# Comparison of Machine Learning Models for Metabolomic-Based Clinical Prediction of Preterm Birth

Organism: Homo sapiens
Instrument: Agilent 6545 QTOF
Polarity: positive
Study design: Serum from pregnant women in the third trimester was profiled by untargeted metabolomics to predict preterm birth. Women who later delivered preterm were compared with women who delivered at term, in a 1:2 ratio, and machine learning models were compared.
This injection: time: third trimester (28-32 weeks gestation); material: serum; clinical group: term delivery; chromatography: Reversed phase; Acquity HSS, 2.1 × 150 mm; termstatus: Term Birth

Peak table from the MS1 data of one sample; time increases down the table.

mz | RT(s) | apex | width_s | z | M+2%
109.101 | 445 | 8.1e2 | 5 | - | -
175.080 | 445 | 7.4e2 | 5 | - | -
249.145 | 445 | 5.0e2 | 15 | - | -
367.172 | 445 | 3.6e2 | 7 | - | -
351.176 | 445 | 3.6e2 | 3 | - | -
267.156 | 445 | 3.3e2 | 10 | - | -
291.156 | 445 | 3.2e2 | 2 | - | -
263.123 | 446 | 1.3e3 | 5 | - | -
230.248 | 446 | 1.2e3 | 4 | - | -
405.077 | 446 | 9.7e2 | 4 | - | -
230.144 | 446 | 9.5e2 | 3 | - | -
313.096 | 446 | 6.9e2 | 4 | - | -
490.054 | 446 | 5.7e2 | 5 | - | -
183.069 | 446 | 4.7e2 | 3 | - | -
141.581 | 446 | 4.2e2 | 2 | - | -
243.940 | 446 | 3.7e2 | 7 | - | -
156.051 | 446 | 3.4e2 | 4 | - | -
349.155 | 446 | 2.8e2 | 2 | - | -
57.069 | 446 | 1.3e3 | 5 | - | -
188.000 | 446 | 1.3e3 | 5 | - | -
246.118 | 446 | 1.1e3 | 3 | - | -
388.087 | 446 | 8.6e2 | 5 | - | -
275.116 | 446 | 7.9e2 | 2 | - | -
129.057 | 446 | 6.8e2 | 5 | - | -
366.181 | 446 | 5.3e2 | 2 | - | -
481.273 | 446 | 4.9e2 | 2 | - | -
325.093 | 446 | 4.7e2 | 4 | - | -
237.109 | 446 | 4.6e2 | 4 | - | -
339.218 | 446 | 4.6e2 | 2 | - | -
364.117 | 446 | 4.4e2 | 3 | - | -
461.267 | 446 | 4.2e2 | 2 | - | -
373.662 | 446 | 3.8e2 | 2 | - | -
304.149 | 446 | 3.3e2 | 3 | - | -
475.256 | 446 | 3.2e2 | 1 | - | -
349.203 | 446 | 3.1e2 | 2 | - | -
321.084 | 446 | 2.7e2 | 2 | - | -
371.097 | 446 | 8.8e2 | 4 | - | -
247.121 | 446 | 8.0e2 | 2 | - | -
112.990 | 446 | 6.9e2 | 5 | - | -
293.171 | 446 | 6.4e2 | 9 | - | -
190.000 | 446 | 6.2e2 | 5 | - | -
281.135 | 446 | 5.0e2 | 7 | - | -
257.106 | 446 | 4.6e2 | 4 | - | -
369.187 | 446 | 4.2e2 | 8 | - | -
512.202 | 446 | 4.0e2 | 2 | - | -
287.132 | 446 | 3.7e2 | 2 | - | -
248.118 | 446 | 3.2e2 | 2 | - | -
473.064 | 446 | 2.8e2 | 2 | - | -
318.075 | 447 | 1.4e3 | 5 | 1 | -
240.129 | 447 | 5.9e2 | 2 | - | -
309.165 | 447 | 5.1e2 | 8 | - | -
151.566 | 447 | 4.2e2 | 4 | - | -
191.996 | 447 | 3.9e2 | 3 | - | -
86.518 | 447 | 3.6e2 | 3 | - | -
276.157 | 447 | 2.7e2 | 2 | - | -
279.155 | 447 | 5.3e2 | 9 | - | -
307.150 | 447 | 3.5e2 | 8 | - | -
288.289 | 447 | 3.4e2 | 2 | - | -
247.126 | 447 | 5.7e2 | 2 | - | -
150.572 | 448 | 4.2e2 | 5 | - | -
245.114 | 448 | 8.5e2 | 3 | - | -
290.268 | 448 | 1.4e3 | 3 | - | -
313.197 | 448 | 5.8e2 | 7 | - | -
385.182 | 449 | 4.7e2 | 9 | - | -
293.135 | 449 | 6.9e2 | 7 | - | -
167.013 | 449 | 3.4e2 | 3 | - | -
158.002 | 449 | 4.4e2 | 32 | - | -
237.145 | 450 | 1.4e3 | 5 | - | -
359.202 | 450 | 3.6e2 | 4 | - | -
277.921 | 450 | 2.9e2 | 6 | - | -
311.145 | 451 | 3.7e2 | 5 | - | -
124.964 | 451 | 3.3e2 | 2 | - | -
277.140 | 451 | 4.1e2 | 10 | - | -
264.164 | 451 | 3.0e2 | 4 | - | -
295.187 | 451 | 5.1e2 | 5 | - | -
247.130 | 451 | 4.4e2 | 5 | - | -
217.119 | 451 | 4.1e2 | 4 | - | -
211.130 | 452 | 6.4e2 | 4 | - | -
484.292 | 453 | 7.5e2 | 9 | - | -
440.767 | 453 | 4.3e2 | 8 | - | -
374.226 | 453 | 4.1e2 | 9 | - | -
462.278 | 453 | 8.5e2 | 11 | 2 | -
272.258 | 453 | 5.5e2 | 4 | - | -
295.150 | 453 | 5.0e2 | 6 | - | -
167.013 | 453 | 4.5e2 | 108 | - | -
550.831 | 453 | 2.8e2 | 2 | - | -
207.135 | 454 | 9.8e2 | 6 | - | -
637.411 | 454 | 3.2e2 | 6 | - | -
407.202 | 454 | 1.3e3 | 4 | 1 | -
418.253 | 454 | 9.6e2 | 10 | 2 | -
506.304 | 454 | 8.2e2 | 9 | 2 | -
528.318 | 454 | 6.1e2 | 9 | 2 | -
594.358 | 454 | 2.8e2 | 2 | - | -
550.331 | 455 | 4.6e2 | 11 | - | -
192.942 | 455 | 4.4e2 | 4 | - | -
177.007 | 455 | 3.3e2 | 13 | - | -
145.035 | 455 | 3.0e2 | 12 | - | -
440.265 | 455 | 9.1e2 | 10 | - | -
396.239 | 455 | 7.3e2 | 10 | 2 | -
681.438 | 455 | 4.2e2 | 9 | - | -
302.213 | 456 | 7.3e2 | 3 | - | -
484.794 | 456 | 5.2e2 | 10 | - | -
158.153 | 456 | 1.1e3 | 3 | - | -
104.008 | 456 | 3.4e2 | 8 | - | -
309.145 | 456 | 3.3e2 | 3 | - | -
87.924 | 456 | 3.0e2 | 3 | - | -
572.343 | 457 | 3.9e2 | 8 | - | -
725.463 | 457 | 3.3e2 | 6 | - | -
243.941 | 457 | 2.9e2 | 4 | - | -
356.881 | 457 | 3.9e2 | 24 | - | -
220.934 | 457 | 3.1e2 | 2 | - | -
311.181 | 457 | 2.8e2 | 4 | - | -
106.004 | 457 | 3.0e2 | 13 | - | -
231.907 | 459 | 3.6e2 | 2 | - | -
339.891 | 459 | 2.5e2 | 2 | - | -
286.143 | 460 | 1.1e3 | 4 | 1 | -
225.127 | 460 | 3.4e2 | 3 | - | -
182.984 | 460 | 3.0e2 | 3 | - | -
110.008 | 460 | 3.6e2 | 4 | - | -
548.339 | 461 | 4.7e2 | 6 | - | -
267.156 | 461 | 3.4e2 | 2 | - | -
192.942 | 461 | 2.9e2 | 2 | - | -
130.966 | 461 | 3.6e2 | 2 | - | -
268.187 | 462 | 1.1e3 | 9 | - | -
206.117 | 462 | 6.6e2 | 4 | - | -
203.104 | 462 | 4.8e2 | 3 | - | -
285.257 | 463 | 1.2e3 | 4 | 1 | -
163.039 | 463 | 5.3e2 | 3 | - | -
100.075 | 463 | 2.9e2 | 4 | - | -
279.155 | 463 | 1.3e3 | 4 | - | -
237.146 | 463 | 4.0e2 | 11 | - | -
253.140 | 463 | 1.4e3 | 4 | - | -
160.957 | 463 | 7.5e2 | 106 | - | -
207.134 | 464 | 3.0e2 | 2 | - | -
277.920 | 464 | 2.7e2 | 2 | - | -
259.093 | 464 | 1.1e3 | 3 | - | -
208.133 | 465 | 8.6e2 | 3 | - | -
451.228 | 465 | 1.1e3 | 3 | - | -
243.941 | 465 | 2.9e2 | 4 | - | -
351.176 | 465 | 1.4e3 | 4 | - | -
321.144 | 465 | 3.7e2 | 3 | - | -
180.101 | 466 | 6.3e2 | 4 | - | -
214.917 | 466 | 4.5e2 | 18 | - | -
305.910 | 467 | 3.8e2 | 22 | - | -
265.176 | 467 | 3.3e2 | 4 | - | -
288.920 | 467 | 2.5e2 | 4 | - | -
104.008 | 467 | 3.8e2 | 4 | - | -
281.172 | 468 | 4.3e2 | 9 | - | -
263.161 | 468 | 1.1e3 | 8 | - | -
220.934 | 468 | 2.5e2 | 7 | - | -
349.197 | 469 | 9.8e2 | 4 | - | -
70.493 | 469 | 2.6e2 | 3 | - | -
172.169 | 469 | 5.2e2 | 4 | - | -
145.034 | 469 | 2.8e2 | 4 | - | -
405.187 | 469 | 4.7e2 | 3 | - | -
274.272 | 469 | 3.0e2 | 4 | - | -
207.135 | 469 | 2.7e2 | 3 | - | -
242.284 | 470 | 3.5e2 | 3 | - | -
943.988 | 470 | 3.4e2 | 43 | - | -
277.920 | 470 | 3.2e2 | 7 | - | -
180.136 | 471 | 1.2e3 | 4 | - | -
391.208 | 471 | 4.6e2 | 3 | - | -
119.067 | 471 | 3.6e2 | 3 | - | -
251.124 | 471 | 4.5e2 | 4 | - | -
623.389 | 471 | 3.3e2 | 4 | - | -
253.177 | 472 | 1.0e3 | 4 | - | -
103.955 | 472 | 3.0e2 | 6 | - | -
623.386 | 473 | 3.0e2 | 4 | - | -
535.334 | 473 | 6.9e2 | 11 | - | -
293.171 | 474 | 4.3e2 | 5 | - | -
535.827 | 474 | 4.1e2 | 8 | - | -
359.239 | 474 | 5.2e2 | 10 | - | -
601.365 | 474 | 4.1e2 | 6 | - | -
448.294 | 474 | 2.9e2 | 3 | - | -
513.312 | 474 | 7.0e2 | 12 | - | -
579.360 | 474 | 5.7e2 | 10 | - | -
413.135 | 474 | 4.2e2 | 6 | - | -
207.135 | 474 | 3.2e2 | 6 | - | -
431.260 | 475 | 3.4e2 | 5 | - | -
557.840 | 475 | 3.4e2 | 6 | - | -
295.151 | 475 | 3.2e2 | 3 | - | -
291.156 | 475 | 2.6e2 | 3 | - | -
447.286 | 475 | 1.1e3 | 12 | - | -
315.213 | 475 | 3.7e2 | 3 | - | -
503.317 | 476 | 4.5e2 | 6 | - | -
110.008 | 476 | 3.1e2 | 17 | - | -
469.286 | 476 | 8.2e2 | 10 | 2 | -
557.339 | 476 | 5.4e2 | 11 | - | -
491.309 | 476 | 9.5e2 | 12 | - | -
239.162 | 476 | 6.7e2 | 4 | - | -
513.814 | 476 | 5.3e2 | 9 | - | -
491.801 | 476 | 5.3e2 | 10 | - | -
302.999 | 476 | 4.9e2 | 4 | - | -
158.519 | 476 | 4.9e2 | 3 | - | -
231.909 | 476 | 3.2e2 | 2 | - | -
277.176 | 477 | 3.9e2 | 17 | - | -
219.047 | 477 | 8.6e2 | 4 | - | -
150.016 | 477 | 8.6e2 | 4 | - | -
459.068 | 477 | 6.1e2 | 5 | - | -
180.963 | 477 | 5.8e2 | 3 | - | -
179.014 | 477 | 5.3e2 | 3 | - | -
90.976 | 477 | 5.1e2 | 145 | - | -
150.513 | 477 | 4.5e2 | 2 | - | -
162.038 | 477 | 3.4e2 | 3 | - | -
156.965 | 477 | 2.8e2 | 7 | - | -
180.012 | 477 | 2.8e2 | 2 | - | -
288.920 | 477 | 2.7e2 | 3 | - | -
277.140 | 478 | 1.2e3 | 7 | - | -
303.155 | 478 | 5.4e2 | 3 | - | -
129.000 | 478 | 5.1e2 | 3 | - | -
258.534 | 478 | 3.6e2 | 2 | - | -
226.951 | 478 | 3.1e2 | 9 | - | -
321.166 | 478 | 2.9e2 | 1 | - | -
178.013 | 478 | 5.1e2 | 3 | - | -
305.909 | 478 | 3.0e2 | 3 | - | -
403.264 | 478 | 9.7e2 | 11 | - | -
385.220 | 479 | 6.9e2 | 4 | - | -
367.210 | 479 | 4.2e2 | 5 | - | -
225.195 | 479 | 3.7e2 | 2 | - | -
212.088 | 479 | 5.7e2 | 4 | - | -
447.774 | 479 | 4.1e2 | 10 | - | -
172.169 | 479 | 9.3e2 | 4 | - | -
177.006 | 479 | 2.6e2 | 3 | - | -
277.921 | 480 | 3.3e2 | 5 | - | -
231.907 | 480 | 3.1e2 | 4 | - | -
249.145 | 481 | 7.2e2 | 14 | - | -
281.172 | 481 | 3.2e2 | 7 | - | -
425.260 | 481 | 5.3e2 | 12 | - | -
145.034 | 481 | 3.0e2 | 6 | - | -
251.162 | 481 | 2.8e2 | 3 | - | -
273.145 | 482 | 3.1e2 | 4 | - | -
220.934 | 482 | 2.9e2 | 8 | - | -
356.881 | 482 | 2.9e2 | 3 | - | -
221.150 | 482 | 1.0e3 | 9 | - | -
247.130 | 483 | 5.9e2 | 5 | - | -
223.130 | 484 | 3.9e2 | 3 | - | -
106.004 | 484 | 2.8e2 | 5 | - | -
297.166 | 484 | 1.5e3 | 4 | - | -
305.909 | 484 | 3.4e2 | 3 | - | -
381.233 | 484 | 3.1e2 | 2 | - | -
64.016 | 484 | 3.4e2 | 16 | - | -
214.917 | 485 | 4.0e2 | 34 | - | -
321.145 | 485 | 3.8e2 | 4 | - | -
177.007 | 485 | 2.7e2 | 3 | - | -
447.274 | 486 | 3.6e2 | 2 | - | -
431.274 | 486 | 4.2e2 | 2 | - | -
244.637 | 486 | 4.1e2 | 3 | - | -
201.978 | 486 | 3.8e2 | 13 | - | -
261.108 | 486 | 3.3e2 | 2 | - | -
373.272 | 486 | 7.0e2 | 3 | - | -
355.262 | 486 | 5.6e2 | 4 | - | -
307.187 | 486 | 4.9e2 | 4 | - | -
192.942 | 486 | 3.1e2 | 2 | - | -
178.123 | 487 | 1.1e3 | 4 | - | -
385.220 | 487 | 4.6e2 | 3 | - | -
367.210 | 487 | 4.3e2 | 3 | - | -
212.088 | 487 | 6.9e2 | 4 | - | -
184.003 | 487 | 4.9e2 | 131 | - | -
111.020 | 488 | 2.7e2 | 4 | - | -
177.006 | 488 | 3.2e2 | 2 | - | -
277.176 | 489 | 2.9e2 | 4 | - | -
356.881 | 490 | 3.4e2 | 8 | - | -
100.076 | 490 | 2.5e2 | 4 | - | -
305.171 | 490 | 3.7e2 | 3 | - | -
299.181 | 491 | 5.7e2 | 4 | - | -
110.008 | 491 | 4.1e2 | 8 | - | -
285.065 | 491 | 4.1e2 | 3 | - | -
257.070 | 492 | 2.8e2 | 1 | - | -
472.301 | 492 | 7.1e2 | 4 | - | -
414.299 | 492 | 4.2e2 | 3 | - | -
432.309 | 492 | 4.0e2 | 3 | - | -
244.637 | 492 | 3.8e2 | 3 | - | -
64.016 | 492 | 3.2e2 | 3 | - | -
450.319 | 493 | 4.3e2 | 3 | - | -
277.921 | 493 | 2.9e2 | 5 | - | -
179.143 | 493 | 4.8e2 | 4 | - | -
265.176 | 493 | 4.0e2 | 7 | - | -
92.503 | 493 | 3.6e2 | 4 | - | -
606.381 | 493 | 3.6e2 | 6 | - | -
630.386 | 493 | 3.3e2 | 5 | - | -
87.924 | 494 | 2.7e2 | 1 | - | -
563.374 | 494 | 1.4e3 | 7 | 1 | -
219.135 | 494 | 6.9e2 | 5 | - | -
309.130 | 495 | 4.9e2 | 4 | - | -
405.187 | 495 | 5.0e2 | 4 | - | -
608.373 | 495 | 4.6e2 | 10 | - | -
176.142 | 495 | 4.3e2 | 3 | - | -
72.937 | 495 | 4.2e2 | 48 | - | -
158.002 | 495 | 3.5e2 | 22 | - | -
258.279 | 495 | 4.1e2 | 5 | - | -
156.965 | 495 | 3.7e2 | 6 | - | -
192.942 | 495 | 3.3e2 | 5 | - | -
220.934 | 495 | 3.0e2 | 3 | - | -
425.134 | 496 | 6.1e2 | 3 | - | -
586.360 | 496 | 4.7e2 | 9 | 2 | -
231.907 | 496 | 3.6e2 | 7 | - | -
396.240 | 496 | 3.5e2 | 6 | - | -
92.503 | 496 | 3.3e2 | 10 | - | -
404.205 | 496 | 3.1e2 | 2 | - | -
387.179 | 496 | 5.9e2 | 3 | - | -
418.252 | 496 | 2.9e2 | 3 | - | -
291.205 | 497 | 3.9e2 | 2 | - | -
564.347 | 497 | 6.3e2 | 10 | 2 | -
295.151 | 497 | 3.6e2 | 7 | - | -
262.177 | 497 | 3.5e2 | 2 | - | -
87.925 | 497 | 2.9e2 | 4 | - | -
159.963 | 497 | 3.0e2 | 4 | - | -
269.207 | 497 | 2.8e2 | 2 | - | -
64.016 | 498 | 3.3e2 | 4 | - | -
356.881 | 498 | 3.0e2 | 2 | - | -
259.130 | 498 | 8.5e2 | 4 | - | -
305.910 | 498 | 3.3e2 | 6 | - | -
542.835 | 498 | 3.9e2 | 9 | - | -
243.941 | 498 | 2.8e2 | 3 | - | -
177.007 | 498 | 2.7e2 | 4 | - | -
542.333 | 499 | 6.8e2 | 10 | - | -
70.493 | 499 | 4.7e2 | 2 | - | -
253.177 | 500 | 3.9e2 | 5 | - | -
110.008 | 500 | 3.5e2 | 9 | - | -
265.176 | 500 | 3.2e2 | 6 | - | -
293.171 | 500 | 4.7e2 | 25 | - | -
498.307 | 501 | 6.6e2 | 11 | - | -
103.955 | 501 | 4.2e2 | 21 | - | -
130.966 | 501 | 3.1e2 | 3 | - | -
143.958 | 501 | 3.1e2 | 6 | - | -
520.320 | 501 | 7.8e2 | 10 | 2 | -
637.410 | 501 | 4.4e2 | 15 | - | -
309.130 | 501 | 3.5e2 | 2 | - | -
198.185 | 501 | 3.5e2 | 2 | - | -
374.227 | 501 | 2.9e2 | 8 | - | -
254.120 | 502 | 1.4e3 | 3 | - | -
140.951 | 502 | 2.9e2 | 2 | - | -
498.809 | 502 | 3.7e2 | 8 | - | -
681.436 | 502 | 3.4e2 | 10 | - | -
311.145 | 503 | 1.3e3 | 4 | - | -
279.192 | 503 | 4.8e2 | 10 | - | -
470.169 | 503 | 3.8e2 | 2 | - | -
459.195 | 503 | 3.2e2 | 2 | - | -
386.252 | 503 | 1.0e3 | 3 | - | -
476.185 | 503 | 6.0e2 | 3 | - | -
453.179 | 503 | 5.4e2 | 3 | - | -
255.156 | 503 | 4.7e2 | 3 | - | -
407.181 | 503 | 3.8e2 | 1 | - | -
221.116 | 503 | 3.6e2 | 3 | - | -
224.604 | 503 | 1.1e3 | 4 | - | -
178.580 | 503 | 9.4e2 | 4 | - | -
759.427 | 503 | 8.2e2 | 2 | - | -
339.153 | 503 | 8.2e2 | 3 | - | -
374.162 | 503 | 6.4e2 | 3 | - | -
472.302 | 504 | 1.0e3 | 3 | - | -
450.319 | 504 | 8.8e2 | 4 | - | -
593.385 | 504 | 7.4e2 | 11 | - | -
414.298 | 504 | 4.1e2 | 3 | - | -
208.099 | 504 | 3.1e2 | 3 | - | -
262.143 | 504 | 6.4e2 | 4 | - | -
199.093 | 504 | 5.4e2 | 3 | - | -
315.134 | 504 | 3.3e2 | 2 | - | -
126.959 | 504 | 2.1e2 | 3 | - | -
367.171 | 504 | 9.5e2 | 4 | - | -
476.294 | 504 | 6.3e2 | 11 | 2 | -
233.153 | 504 | 4.3e2 | 3 | - | -
531.218 | 504 | 4.1e2 | 2 | - | -
181.038 | 504 | 3.9e2 | 4 | - | -
137.523 | 505 | 6.8e2 | 5 | - | -
242.069 | 505 | 6.6e2 | 2 | - | -
93.989 | 505 | 5.3e2 | 3 | - | -
100.956 | 505 | 4.0e2 | 6 | - | -
121.028 | 505 | 3.5e2 | 3 | - | -
307.048 | 505 | 1.5e3 | 4 | - | -
324.038 | 505 | 6.3e2 | 4 | - | -
114.502 | 505 | 6.2e2 | 4 | - | -
269.171 | 505 | 5.8e2 | 5 | - | -
347.182 | 505 | 3.7e2 | 3 | - | -
143.958 | 505 | 3.4e2 | 4 | - | -
275.161 | 505 | 7.0e2 | 12 | - | -
172.052 | 505 | 6.8e2 | 4 | - | -
87.924 | 505 | 3.3e2 | 7 | - | -
454.281 | 506 | 4.5e2 | 13 | - | -
279.155 | 506 | 3.3e2 | 9 | - | -
251.127 | 506 | 5.2e2 | 4 | - | -
549.359 | 507 | 8.1e2 | 12 | - | -
64.016 | 507 | 2.7e2 | 2 | - | -
140.951 | 507 | 2.7e2 | 6 | - | -
192.942 | 507 | 2.7e2 | 5 | - | -
255.099 | 508 | 3.8e2 | 2 | - | -
305.910 | 508 | 3.4e2 | 6 | - | -
505.333 | 508 | 1.1e3 | 12 | 1 | -
156.965 | 508 | 2.7e2 | 3 | - | -
333.202 | 509 | 4.0e2 | 4 | - | -
432.268 | 509 | 3.7e2 | 9 | - | -
214.917 | 509 | 3.8e2 | 34 | - | -
92.005 | 509 | 2.7e2 | 2 | - | -
461.307 | 511 | 1.2e3 | 10 | 1 | -
489.301 | 511 | 3.5e2 | 6 | - | -
363.176 | 511 | 5.3e2 | 3 | - | -
561.358 | 511 | 3.5e2 | 6 | - | -
186.980 | 511 | 2.8e2 | 2 | - | -
130.966 | 511 | 2.6e2 | 4 | - | -
231.135 | 512 | 5.4e2 | 4 | - | -
209.153 | 512 | 1.2e3 | 3 | - | -
